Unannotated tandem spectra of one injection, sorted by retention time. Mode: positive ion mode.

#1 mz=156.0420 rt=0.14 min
56.965:2 72.937:81 73.938:3 74.097:20 74.938:9 90.948:20 96.938:5 102.948:4 108.958:3 113.964:100 114.054:3 114.966:4 115.964:23 128.052:2 128.951:3 130.063:5 131.974:34 132.975:4 133.975:4 142.967:5 156.042:93

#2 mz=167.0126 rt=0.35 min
73.923:4 83.930:6 84.960:100 102.970:10 110.068:6 142.967:100 143.967:25

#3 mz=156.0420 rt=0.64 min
54.964:2 72.937:51 74.097:21 74.938:2 84.937:2 90.947:20 96.968:3 108.958:2 113.964:69 114.965:3 115.964:18 130.063:11 131.974:23 132.959:4 132.976:3 133.974:3 140.951:4 156.042:100

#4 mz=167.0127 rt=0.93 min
53.044:3 70.083:4 83.930:4 84.960:100 102.948:4 102.970:14 103.963:3 125.986:5 139.982:5 142.967:60 143.967:7

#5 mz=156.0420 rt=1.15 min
58.066:2 72.937:66 73.938:4 74.097:20 90.947:23 96.937:4 108.958:3 113.964:79 114.966:5 115.964:18 130.063:15 131.974:31 132.958:2 142.967:2 156.042:100

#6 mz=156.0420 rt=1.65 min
56.965:3 57.904:2 58.065:3 72.937:48 74.097:15 74.938:4 90.948:17 112.053:2 113.964:59 114.967:3 115.964:13 130.063:14 131.974:22 132.958:5 133.975:4 140.951:3 156.042:100

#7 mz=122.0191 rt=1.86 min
56.965:1 60.958:1 60.987:2 62.929:2 70.013:1 78.997:5 79.018:10 80.945:2 84.960:5 88.023:4 95.049:1 97.007:24 99.003:2 100.024:7 104.008:2 116.966:5 118.035:2 122.019:100

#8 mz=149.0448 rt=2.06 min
73.012:17 73.047:23 89.940:35 90.904:19 91.058:24 92.083:20 93.070:21 107.950:34 120.045:18 121.028:35 125.961:24 130.029:29 149.045:100

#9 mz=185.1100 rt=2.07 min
61.011:7 69.052:5 79.021:11 84.960:100 93.036:10 95.016:7 95.116:6 102.970:6 143.997:6 162.008:8 163.115:21 173.195:5

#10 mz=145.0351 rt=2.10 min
62.929:6 78.997:2 79.021:2 84.960:18 97.008:10 103.956:3 104.009:3 121.966:37 122.019:100

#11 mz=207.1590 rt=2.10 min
74.046:3 78.908:3 83.061:3 84.960:100 102.971:18 115.964:4 124.087:5 125.987:13 129.880:3 143.997:18 148.088:7 149.060:6 165.114:17 166.098:6

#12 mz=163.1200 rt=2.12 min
51.056:4 72.937:36 79.021:10 79.054:5 80.906:5 82.014:5 83.932:5 84.960:9 90.948:19 100.024:52 101.942:4 113.964:100 116.966:9 118.035:10 121.065:6 121.957:6 131.974:41 139.982:30 140.030:19 140.972:26 151.079:5

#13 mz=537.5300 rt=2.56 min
60.072:3 87.942:4 188.076:4 281.295:31 282.279:100 299.305:23 361.804:4

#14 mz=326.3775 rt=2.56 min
71.085:3 75.065:3 77.006:6 95.016:33 262.877:14 326.377:100

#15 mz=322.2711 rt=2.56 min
276.853:2 281.050:12 283.030:20 299.061:100 300.061:22 322.273:4

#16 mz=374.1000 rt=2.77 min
73.047:35 74.047:5 75.044:5 79.003:3 91.057:100 92.056:7 92.061:4 93.054:26 99.931:3 167.056:3 270.977:5 285.008:9 286.009:11 287.006:43 288.005:22 305.017:3 357.067:26 358.068:14

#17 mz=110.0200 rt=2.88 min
72.937:3 77.999:13 86.006:3 87.004:100 90.948:3 96.009:9

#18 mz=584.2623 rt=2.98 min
53.073:2 211.087:4 213.102:3 227.118:11 271.145:3 286.131:31 299.138:100 299.169:3 300.143:5 358.117:3 584.255:3

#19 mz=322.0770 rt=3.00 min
91.058:2 267.001:3 281.050:11 283.030:13 299.061:100 300.062:12

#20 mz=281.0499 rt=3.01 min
58.010:19 59.927:16 79.950:19 91.057:28 266.998:100 281.050:40

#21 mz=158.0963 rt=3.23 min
57.070:2 102.091:5 117.959:11 129.146:3 131.137:2 135.970:3 158.096:100

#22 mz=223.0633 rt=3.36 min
60.949:62 94.051:81 141.958:74 192.087:73 223.064:100

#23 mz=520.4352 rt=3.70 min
57.070:6 149.059:11 177.055:100 193.986:5 219.981:6 223.860:5 233.118:11 240.047:6 266.783:6 439.761:7

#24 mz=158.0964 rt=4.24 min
85.071:3 102.091:6 117.960:15 144.986:4 158.096:100

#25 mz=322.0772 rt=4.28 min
57.043:2 149.970:3 153.997:4 281.051:14 283.031:20 299.061:100 300.062:13

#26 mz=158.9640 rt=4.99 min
90.977:100 101.121:10 102.092:14 140.107:9

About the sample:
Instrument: Q Exactive
Run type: blank
Method: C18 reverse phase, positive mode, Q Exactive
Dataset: ONR Primary - Stool
Keywords: sleep, GNPS, ONR, Stool, Metabolomics
